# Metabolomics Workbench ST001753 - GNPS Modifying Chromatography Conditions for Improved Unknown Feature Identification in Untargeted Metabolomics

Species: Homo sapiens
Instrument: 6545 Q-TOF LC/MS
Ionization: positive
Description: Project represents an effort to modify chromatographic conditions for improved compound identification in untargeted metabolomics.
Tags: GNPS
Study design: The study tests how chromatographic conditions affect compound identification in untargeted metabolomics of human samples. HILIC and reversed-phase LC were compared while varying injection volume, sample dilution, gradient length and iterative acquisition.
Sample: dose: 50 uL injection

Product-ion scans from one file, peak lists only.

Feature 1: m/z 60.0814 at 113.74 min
- Vs [above 70% of base peak]: 44.0500
- S [30-70%]: 45.0576
- M [10-30%]: 60.0812
- W [below 10%]: 43.0176

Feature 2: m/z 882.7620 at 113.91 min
- Vs [above 70% of base peak]: 882.7522
- M [10-30%]: 605.5484 46.0655 571.4621
- W [below 10%]: 606.5515 297.2377 865.7056 864.8218 581.5173 754.6365 230.9036 603.4644 611.4606 551.5048 606.6644 836.4706 561.4885 317.2455

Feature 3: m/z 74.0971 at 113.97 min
- Vs [above 70% of base peak]: 46.0656
- M [10-30%]: 44.0501 74.0965
- W [below 10%]: 45.0579

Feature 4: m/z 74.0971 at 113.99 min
- Vs [above 70% of base peak]: 46.0656
- S [30-70%]: 44.0501
- M [10-30%]: 74.0967
- W [below 10%]: 45.0579

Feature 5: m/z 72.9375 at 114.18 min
- Vs [above 70% of base peak]: 72.9370
- S [30-70%]: 55.9345
- M [10-30%]: 45.0333
- W [below 10%]: 43.0190 44.0494 44.9976 56.0482

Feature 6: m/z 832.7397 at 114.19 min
- Vs [above 70% of base peak]: 832.7363
- W [below 10%]: 521.4515 747.4925 550.5579 650.9569 814.7947 206.0163 649.4871 184.0732 788.9752 601.5178 176.1496 303.1491 46.0650 493.1919 233.2239 263.2380 156.9812

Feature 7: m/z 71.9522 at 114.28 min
- Vs [above 70% of base peak]: 71.9524
- S [30-70%]: 44.0496 56.0501 42.0343
- M [10-30%]: 55.9582 56.9647 57.0568 55.0547 55.9347
- W [below 10%]: 53.0386 40.2925

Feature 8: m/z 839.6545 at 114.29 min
- Vs [above 70% of base peak]: 839.6512
- W [below 10%]: 693.7578 46.0648 556.2063 781.4302 623.5164 88.1131 785.0058 425.2901 86.0598 724.8275 557.4171 532.2971 639.4498 642.0349 701.7013

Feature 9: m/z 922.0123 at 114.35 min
- Vs [above 70% of base peak]: 922.0084
- M [10-30%]: 121.0504
- W [below 10%]: 46.0656 69.0696 605.5514

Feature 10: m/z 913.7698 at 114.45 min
- Vs [above 70% of base peak]: 602.5223
- S [30-70%]: 601.5179
- M [10-30%]: 896.7440 603.5261
- W [below 10%]: 913.7672 614.4846 277.2177 615.4971

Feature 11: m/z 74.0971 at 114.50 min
- Vs [above 70% of base peak]: 46.0655
- S [30-70%]: 44.0500
- M [10-30%]: 74.0964
- W [below 10%]: 45.0574

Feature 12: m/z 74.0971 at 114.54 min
- Vs [above 70% of base peak]: 46.0655
- M [10-30%]: 44.0499 74.0964
- W [below 10%]: 45.0578

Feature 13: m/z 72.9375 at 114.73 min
- Vs [above 70% of base peak]: 55.9347 72.9371
- M [10-30%]: 45.0339
- W [below 10%]: 44.0494 43.0176

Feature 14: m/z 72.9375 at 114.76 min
- Vs [above 70% of base peak]: 72.9370
- S [30-70%]: 55.9345
- M [10-30%]: 45.0340
- W [below 10%]: 41.0389 44.9978 55.9748 46.0649 43.0173

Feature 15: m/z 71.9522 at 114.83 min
- Vs [above 70% of base peak]: 71.9522
- S [30-70%]: 42.0335
- M [10-30%]: 44.0498 56.0494 55.9341 55.9564
- W [below 10%]: 42.9737 43.0538 40.2570 56.1654

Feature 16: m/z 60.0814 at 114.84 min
- Vs [above 70% of base peak]: 44.0501
- S [30-70%]: 45.0576
- M [10-30%]: 60.0809 43.0179
- W [below 10%]: 42.0334

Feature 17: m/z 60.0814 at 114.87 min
- Vs [above 70% of base peak]: 44.0500
- M [10-30%]: 45.0579 60.0811
- W [below 10%]: 43.0180 42.0331

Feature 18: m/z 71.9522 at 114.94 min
- Vs [above 70% of base peak]: 71.9518
- M [10-30%]: 55.9573 55.9343 44.0500
- W [below 10%]: 56.0501 43.0179 42.0353 57.0567 40.0764 40.1779

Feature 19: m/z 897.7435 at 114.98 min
- Vs [above 70% of base peak]: 46.0655
- W [below 10%]: 47.0686

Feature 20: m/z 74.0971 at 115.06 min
- Vs [above 70% of base peak]: 46.0654
- S [30-70%]: 44.0500
- M [10-30%]: 74.0968
- W [below 10%]: 45.0577

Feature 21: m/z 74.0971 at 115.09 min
- Vs [above 70% of base peak]: 46.0655
- S [30-70%]: 44.0500
- M [10-30%]: 74.0966
- W [below 10%]: 45.0578

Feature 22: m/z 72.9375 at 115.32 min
- Vs [above 70% of base peak]: 72.9373 55.9347
- M [10-30%]: 45.0338
- W [below 10%]: 43.0189 56.9659 56.0491 70.0646 44.0494

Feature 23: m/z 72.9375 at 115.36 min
- Vs [above 70% of base peak]: 55.9348 72.9369
- M [10-30%]: 45.0337
- W [below 10%]: 44.0494 56.9644

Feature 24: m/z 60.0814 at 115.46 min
- Vs [above 70% of base peak]: 44.0500
- S [30-70%]: 45.0581
- M [10-30%]: 60.0808
- W [below 10%]: 43.0184

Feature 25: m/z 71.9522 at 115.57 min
- Vs [above 70% of base peak]: 71.9514
- W [below 10%]: 55.9577 44.0485 42.0332 56.0488 40.0971 55.9336

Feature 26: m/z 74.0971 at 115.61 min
- Vs [above 70% of base peak]: 46.0655
- S [30-70%]: 44.0499
- M [10-30%]: 74.0964
- W [below 10%]: 45.0580

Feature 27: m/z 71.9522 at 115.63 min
- Vs [above 70% of base peak]: 71.9517
- M [10-30%]: 44.0500 55.0550 43.0382
- W [below 10%]: 70.0636 42.0334 57.0576 43.0183 55.9573 56.0505 55.9341 55.9729

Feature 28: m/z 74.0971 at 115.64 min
- Vs [above 70% of base peak]: 46.0656
- S [30-70%]: 44.0501
- M [10-30%]: 74.0965
- W [below 10%]: 45.0576

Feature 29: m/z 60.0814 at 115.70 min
- Vs [above 70% of base peak]: 44.0499
- S [30-70%]: 45.0581
- M [10-30%]: 60.0811
- W [below 10%]: 43.0295

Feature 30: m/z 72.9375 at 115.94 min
- Vs [above 70% of base peak]: 72.9372 55.9348
- M [10-30%]: 45.0342
- W [below 10%]: 41.0384 43.0170

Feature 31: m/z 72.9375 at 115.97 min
- Vs [above 70% of base peak]: 55.9346 72.9371
- M [10-30%]: 45.0340
- W [below 10%]: 44.0493 43.0175 58.0401 42.0333 58.0606 44.0127 45.0523

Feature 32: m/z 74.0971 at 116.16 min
- Vs [above 70% of base peak]: 46.0658
- S [30-70%]: 44.0503
- M [10-30%]: 74.0966
- W [below 10%]: 45.0581

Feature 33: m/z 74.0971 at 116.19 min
- Vs [above 70% of base peak]: 46.0655
- S [30-70%]: 44.0499
- M [10-30%]: 74.0964 45.0577

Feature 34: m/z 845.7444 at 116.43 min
- Vs [above 70% of base peak]: 574.4896
- S [30-70%]: 548.4743 573.4866 845.7391 46.0653
- M [10-30%]: 547.4702 546.4566
- W [below 10%]: 828.7133 575.4951 602.5206 549.4783 545.4570 263.2389 601.5152

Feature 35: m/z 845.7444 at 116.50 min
- Vs [above 70% of base peak]: 574.4893 548.4734
- S [30-70%]: 573.4861 547.4700 845.7393
- M [10-30%]: 46.0655 546.4577 602.5201 828.7124 545.4554
- W [below 10%]: 575.4919 601.5176 549.4796 600.5074 81.0695 263.2360 123.1165

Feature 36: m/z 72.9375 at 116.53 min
- Vs [above 70% of base peak]: 72.9368
- S [30-70%]: 55.9348
- W [below 10%]: 43.0177 43.0536 44.0496 55.0554 56.0488 41.0399 42.0328 44.9967

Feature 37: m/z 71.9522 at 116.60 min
- Vs [above 70% of base peak]: 71.9524
- M [10-30%]: 42.0346 44.0497
- W [below 10%]: 57.0572 55.0175 55.9343 43.0531 70.0652 55.9586 40.6211 43.0669 40.0851 40.1250 55.0380

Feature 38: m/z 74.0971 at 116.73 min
- Vs [above 70% of base peak]: 46.0654
- S [30-70%]: 44.0500
- M [10-30%]: 74.0966
- W [below 10%]: 45.0577

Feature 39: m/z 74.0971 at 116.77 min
- Vs [above 70% of base peak]: 46.0655
- S [30-70%]: 44.0501
- M [10-30%]: 74.0967
- W [below 10%]: 45.0571

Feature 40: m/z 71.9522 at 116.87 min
- Vs [above 70% of base peak]: 71.9513
- M [10-30%]: 70.0652 55.9565 42.0339
- W [below 10%]: 55.9354 40.1557 44.0493 57.0576 56.0436 57.2176 55.9819

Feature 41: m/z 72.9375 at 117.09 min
- Vs [above 70% of base peak]: 72.9370 55.9347
- M [10-30%]: 45.0337
- W [below 10%]: 43.0174 44.0509 58.0664 56.9643 43.0399

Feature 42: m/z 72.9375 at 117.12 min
- Vs [above 70% of base peak]: 55.9344 72.9369
- M [10-30%]: 45.0345
- W [below 10%]: 43.0185 44.0490 57.0572

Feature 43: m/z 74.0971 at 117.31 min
- Vs [above 70% of base peak]: 46.0654
- M [10-30%]: 44.0500 74.0964
- W [below 10%]: 45.0579

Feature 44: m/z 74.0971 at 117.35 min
- Vs [above 70% of base peak]: 46.0655
- M [10-30%]: 44.0501 74.0964
- W [below 10%]: 45.0577

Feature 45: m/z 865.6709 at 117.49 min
- Vs [above 70% of base peak]: 865.6691
- W [below 10%]: 605.5499 668.3414 637.4752 792.8539 491.3665 365.2364 823.9761 834.2586 603.5333 803.1574 308.9834 105.0683 518.8472

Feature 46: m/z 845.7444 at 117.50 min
- Vs [above 70% of base peak]: 548.4748
- S [30-70%]: 600.5052 547.4708 845.7405
- M [10-30%]: 828.7126 599.5021
- W [below 10%]: 549.4793 574.4899 601.5099 263.2378 546.4580 550.4896 264.2408 829.7159 81.0702

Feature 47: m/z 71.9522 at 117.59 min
- Vs [above 70% of base peak]: 71.9518
- S [30-70%]: 44.0500
- M [10-30%]: 57.0579 55.9565 55.9341 56.0510
- W [below 10%]: 42.0342 55.0522

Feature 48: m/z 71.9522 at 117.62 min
- Vs [above 70% of base peak]: 71.9515
- S [30-70%]: 42.0349
- M [10-30%]: 55.9571 56.0494 44.0505
- W [below 10%]: 41.0265 42.0097 70.0667 57.0552 43.0303 40.0210 43.0534 42.0578

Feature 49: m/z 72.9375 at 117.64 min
- Vs [above 70% of base peak]: 72.9374 55.9346
- M [10-30%]: 45.0344 44.0500
- W [below 10%]: 41.0389 42.0349 55.0529 56.0490

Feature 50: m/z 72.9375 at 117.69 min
- Vs [above 70% of base peak]: 55.9348 72.9372
- M [10-30%]: 45.0338
- W [below 10%]: 46.0655 44.9971 43.0190 44.0453

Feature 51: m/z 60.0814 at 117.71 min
- Vs [above 70% of base peak]: 44.0502
- M [10-30%]: 45.0574 60.0814
- W [below 10%]: 43.0294

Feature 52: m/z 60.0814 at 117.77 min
- Vs [above 70% of base peak]: 44.0500
- S [30-70%]: 45.0576
- M [10-30%]: 60.0814
- W [below 10%]: 43.0188

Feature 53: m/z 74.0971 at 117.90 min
- Vs [above 70% of base peak]: 46.0656
- S [30-70%]: 44.0500
- M [10-30%]: 74.0965
- W [below 10%]: 45.0582

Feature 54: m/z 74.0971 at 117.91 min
- Vs [above 70% of base peak]: 46.0655
- S [30-70%]: 44.0501
- M [10-30%]: 74.0968
- W [below 10%]: 45.0578

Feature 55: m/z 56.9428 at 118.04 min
- Vs [above 70% of base peak]: 56.9410
- M [10-30%]: 41.0382
- W [below 10%]: 41.0242

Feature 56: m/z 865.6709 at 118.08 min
- Vs [above 70% of base peak]: 865.6662
- W [below 10%]: 605.5456 74.0943 151.0975 667.3345 371.3467 812.5966 88.1127 833.8250 310.0745 685.8105

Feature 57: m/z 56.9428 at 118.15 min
- Vs [above 70% of base peak]: 55.9345
- S [30-70%]: 56.9424
- M [10-30%]: 56.9650 56.0493
- W [below 10%]: 57.0529

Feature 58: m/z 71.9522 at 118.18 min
- Vs [above 70% of base peak]: 71.9517
- M [10-30%]: 44.0495 57.0572 42.0345 55.9343 55.9570 41.0396
- W [below 10%]: 56.0508 70.0659 42.0595 55.0520

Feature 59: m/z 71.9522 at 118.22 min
- Vs [above 70% of base peak]: 71.9518
- M [10-30%]: 56.0497 44.0495 42.0336
- W [below 10%]: 57.0290 57.0561 61.9798 55.9555 70.0637 55.9336 56.5282 40.0695 40.2019

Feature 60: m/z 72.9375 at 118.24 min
- Vs [above 70% of base peak]: 55.9347 72.9374
- M [10-30%]: 45.0336 43.0178
- W [below 10%]: 44.0499 56.0490
